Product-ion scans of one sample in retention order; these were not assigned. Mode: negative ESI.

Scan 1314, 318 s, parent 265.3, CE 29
    96.7,100
    265.1,4

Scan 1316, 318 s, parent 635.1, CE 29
    467.2,5
    491.2,3
    533.0,3
    551.1,100
    575.1,3
    593.2,7

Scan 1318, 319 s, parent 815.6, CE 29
    537.4,71
    538.4,16
    555.5,2
    559.3,100
    560.3,24

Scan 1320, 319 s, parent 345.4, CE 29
    313.2,100
    314.3,24
    327.3,3
    331.2,30
    332.3,8

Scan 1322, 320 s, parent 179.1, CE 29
    86.7,12
    88.6,14
    117.0,9
    133.0,9
    133.8,9
    135.1,6
    141.0,8
    143.0,16
    148.7,12
    150.1,10
    151.0,6
    158.9,10
    161.0,100
    179.1,79

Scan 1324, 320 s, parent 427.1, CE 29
    213.2,100

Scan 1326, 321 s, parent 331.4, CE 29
    313.3,100
    314.3,20
    331.2,27

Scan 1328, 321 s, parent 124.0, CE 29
    59.8,9
    61.7,23
    79.0,4
    79.8,19
    90.8,36
    92.0,1
    92.9,2
    94.0,1
    96.9,8
    104.9,5
    123.9,100

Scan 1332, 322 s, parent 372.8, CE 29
    282.8,7
    298.4,3
    311.2,83
    329.3,7
    331.4,8
    336.2,4
    341.4,100
    345.5,4
    353.3,36
    354.4,14
    355.3,14
    357.1,4
    359.4,26
    369.2,10

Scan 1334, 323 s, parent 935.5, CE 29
    277.2,23
    287.2,2
    361.4,2
    379.2,49
    397.2,27
    415.2,4
    565.4,2
    657.1,100
    675.2,32

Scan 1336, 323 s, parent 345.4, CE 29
    313.3,100
    314.2,24
    327.3,2
    331.3,30
    332.3,8

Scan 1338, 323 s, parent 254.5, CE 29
    195.2,1
    233.4,2
    234.4,20
    235.3,4
    254.4,100

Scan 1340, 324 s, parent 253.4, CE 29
    232.5,13
    233.4,22
    234.5,82
    253.6,100

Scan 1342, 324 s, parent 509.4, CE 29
    252.6,3
    253.4,77
    254.4,100
    255.5,2

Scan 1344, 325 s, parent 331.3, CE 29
    313.3,100
    314.3,23
    331.3,27

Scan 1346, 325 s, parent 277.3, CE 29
    179.2,6
    233.2,100
    234.3,20
    257.2,3
    259.2,39
    260.2,7
    275.2,42

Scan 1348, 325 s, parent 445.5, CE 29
    191.0,13
    295.2,5
    313.3,100
    314.2,23
    331.2,20
    332.3,5
    415.3,41
    416.3,14
    427.4,15
    428.5,5

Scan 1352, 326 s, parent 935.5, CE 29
    277.2,24
    287.1,2
    301.1,2
    305.2,2
    379.1,50
    397.1,28
    415.2,4
    565.4,3
    657.2,100
    675.3,32

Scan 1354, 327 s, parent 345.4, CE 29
    313.4,100
    314.3,21
    331.4,30
    332.4,7

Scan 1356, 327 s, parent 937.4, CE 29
    277.2,16
    278.3,2
    287.2,2
    379.2,44
    380.1,6
    397.0,21
    398.1,3
    415.3,2
    565.3,3
    657.3,100
    658.3,24
    675.3,26
    676.3,6
    907.6,2

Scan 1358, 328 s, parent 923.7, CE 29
    468.3,13
    469.4,5
    482.6,4
    483.3,21
    484.3,8
    541.3,13
    597.4,8
    598.5,3
    613.3,5
    614.4,16
    615.3,6
    891.7,6
    893.7,100
    894.7,53

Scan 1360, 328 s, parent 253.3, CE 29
    82.8,3
    160.8,3
    209.2,2
    225.0,2
    235.1,100
    236.2,16
    253.3,30

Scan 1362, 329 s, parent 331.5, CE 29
    313.4,100
    314.4,21
    331.3,27

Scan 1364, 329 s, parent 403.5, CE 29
    148.8,11
    313.3,76
    314.4,17
    331.4,15
    332.4,4
    385.3,2
    387.3,100
    388.3,30

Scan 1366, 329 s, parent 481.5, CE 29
    245.1,8
    253.2,2
    409.4,100
    410.4,18
    425.3,3

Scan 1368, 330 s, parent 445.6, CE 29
    191.0,12
    295.3,5
    313.3,100
    314.3,20
    331.2,19
    332.3,4
    415.4,38
    416.4,13
    427.4,14
    428.5,5

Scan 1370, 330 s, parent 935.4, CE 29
    277.2,27
    287.1,2
    361.2,3
    379.2,49
    397.3,32
    415.2,5
    565.4,3
    657.2,100
    675.2,36

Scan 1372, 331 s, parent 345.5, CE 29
    313.2,100
    314.3,23
    331.2,28
    332.3,8

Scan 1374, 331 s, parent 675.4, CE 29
    235.1,6
    277.2,3
    287.2,4
    305.2,6
    397.0,100
    415.2,28
    641.8,2

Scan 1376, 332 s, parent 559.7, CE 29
    427.3,100
    428.4,32

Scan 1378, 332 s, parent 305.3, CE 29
    287.1,100

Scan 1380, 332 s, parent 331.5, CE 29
    313.2,100
    314.2,24
    331.3,26

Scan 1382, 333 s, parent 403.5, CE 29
    148.8,11
    313.2,81
    314.3,18
    331.3,16
    332.3,5
    385.4,2
    387.4,100
    388.3,31

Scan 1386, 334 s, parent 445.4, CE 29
    190.9,12
    295.4,5
    313.2,100
    314.3,21
    331.3,20
    332.3,5
    415.4,40
    416.4,12
    427.4,14
    428.5,4

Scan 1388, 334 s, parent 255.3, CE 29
    237.2,8
    238.3,1
    255.2,100

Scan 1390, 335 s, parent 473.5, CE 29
    205.1,12
    206.2,3
    267.1,4
    268.2,1
    416.3,1
    443.4,2
    444.5,1
    457.4,10
    458.3,15
    459.4,4
    473.3,100

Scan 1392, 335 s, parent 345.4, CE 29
    313.4,100
    314.4,20
    331.4,28
    332.4,7

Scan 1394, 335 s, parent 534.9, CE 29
    235.1,97
    275.2,11
    297.5,7
    299.2,73
    328.3,9
    359.2,27
    401.3,23
    403.4,100
    445.7,7
    461.2,16
    462.6,8
    473.4,34
    503.3,10
    517.4,11

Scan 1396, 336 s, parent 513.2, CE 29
    253.0,10
    277.2,100

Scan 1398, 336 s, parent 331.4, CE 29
    313.2,100
    314.2,23
    331.2,27

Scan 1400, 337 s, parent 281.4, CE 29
    96.8,6
    111.1,4
    221.1,2
    235.4,2
    237.1,5
    245.3,2
    261.3,4
    263.1,77
    264.1,16
    281.2,100

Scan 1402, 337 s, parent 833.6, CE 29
    241.0,16
    255.2,38
    297.1,13
    391.3,55
    553.4,100
    554.4,20
    571.3,21
    577.5,12
    699.7,55
    700.7,31
    701.7,14
    741.8,55
    742.7,32
    743.8,12

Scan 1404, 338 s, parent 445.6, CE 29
    190.9,14
    295.3,5
    313.2,100
    314.2,20
    331.3,18
    332.3,5
    415.3,40
    416.4,13
    427.4,16
    428.5,6

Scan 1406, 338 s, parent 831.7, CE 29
    241.0,12
    255.2,28
    277.4,9
    297.1,9
    391.3,38
    392.3,6
    553.4,73
    554.4,13
    571.4,15
    575.4,18
    699.7,100
    700.7,29
    741.7,84
    742.8,31

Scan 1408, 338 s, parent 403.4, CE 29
    148.9,10
    313.4,79
    314.3,16
    331.4,16
    332.4,4
    385.3,3
    387.3,100
    388.3,30

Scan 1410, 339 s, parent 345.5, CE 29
    313.2,100
    314.2,23
    331.2,29
    332.2,8

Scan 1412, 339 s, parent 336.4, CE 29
    211.4,8
    225.2,13
    249.2,19
    275.3,8
    293.5,23
    298.2,7
    304.3,16
    307.1,12
    315.4,36
    317.3,73
    318.2,29
    319.3,100
    320.5,8
    333.3,7

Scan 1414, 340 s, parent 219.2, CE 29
    132.9,29
    133.9,14
    134.9,3
    146.9,7
    147.9,13
    148.9,2
    160.9,1
    162.1,6
    163.0,1
    176.1,5
    190.1,5
    204.1,1
    205.0,1
    219.0,100

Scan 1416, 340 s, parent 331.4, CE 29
    313.3,100
    314.3,23
    331.3,26

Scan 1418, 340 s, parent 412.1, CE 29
    269.0,13
    281.0,47
    293.4,19
    319.3,22
    325.4,23
    327.4,23
    338.7,15
    349.6,17
    350.9,13
    365.6,100
    366.5,29
    367.4,36
    368.7,20
    394.3,19

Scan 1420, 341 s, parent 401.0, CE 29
    270.0,20
    283.2,25
    311.2,88
    312.4,38
    316.3,24
    329.4,30
    356.9,100
    359.2,27
    368.3,18
    373.5,21
    382.2,24
    383.4,25
    384.6,20
    400.9,32

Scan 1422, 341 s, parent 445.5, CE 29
    191.0,13
    295.3,4
    313.2,100
    314.3,22
    331.3,18
    332.4,5
    415.3,40
    416.4,14
    427.4,13
    428.5,6

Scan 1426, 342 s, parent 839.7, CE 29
    559.3,100
    560.5,31
    561.3,54
    562.3,12
    577.3,3

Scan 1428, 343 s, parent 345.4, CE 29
    313.4,100
    314.3,21
    331.3,29
    332.3,8

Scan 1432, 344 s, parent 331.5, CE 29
    313.3,100
    314.3,24
    331.3,27

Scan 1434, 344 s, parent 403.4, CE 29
    149.0,12
    313.3,77
    314.4,17
    331.4,17
    332.3,4
    385.2,3
    387.3,100
    388.3,30

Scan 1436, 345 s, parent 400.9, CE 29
    272.2,30
    311.3,81
    312.5,35
    326.4,61
    327.5,26
    329.4,33
    339.1,24
    356.4,55
    357.3,37
    369.3,38
    373.1,25
    382.1,41
    383.4,100
    401.0,61

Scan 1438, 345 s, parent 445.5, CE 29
    190.9,12
    295.3,6
    313.3,100
    314.4,22
    331.3,20
    332.3,5
    415.3,39
    416.4,13
    427.4,14
    428.4,5

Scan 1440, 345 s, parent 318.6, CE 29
    243.0,2
    244.1,1
    278.9,1
    285.0,6
    286.2,2
    289.1,1
    297.5,12
    298.5,51
    299.5,17
    301.1,1
    303.3,1
    318.5,100

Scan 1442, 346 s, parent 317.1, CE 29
    185.0,3
    285.1,4
    286.2,2
    297.6,31
    298.5,100
    317.4,5

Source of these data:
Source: Nicotiana tabacum
Run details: material: leaf; strain: White Burley; method: LC-MS negative ion mode, Thermo LTQ
Dataset: M-CMV infected Nicotiana tabacum
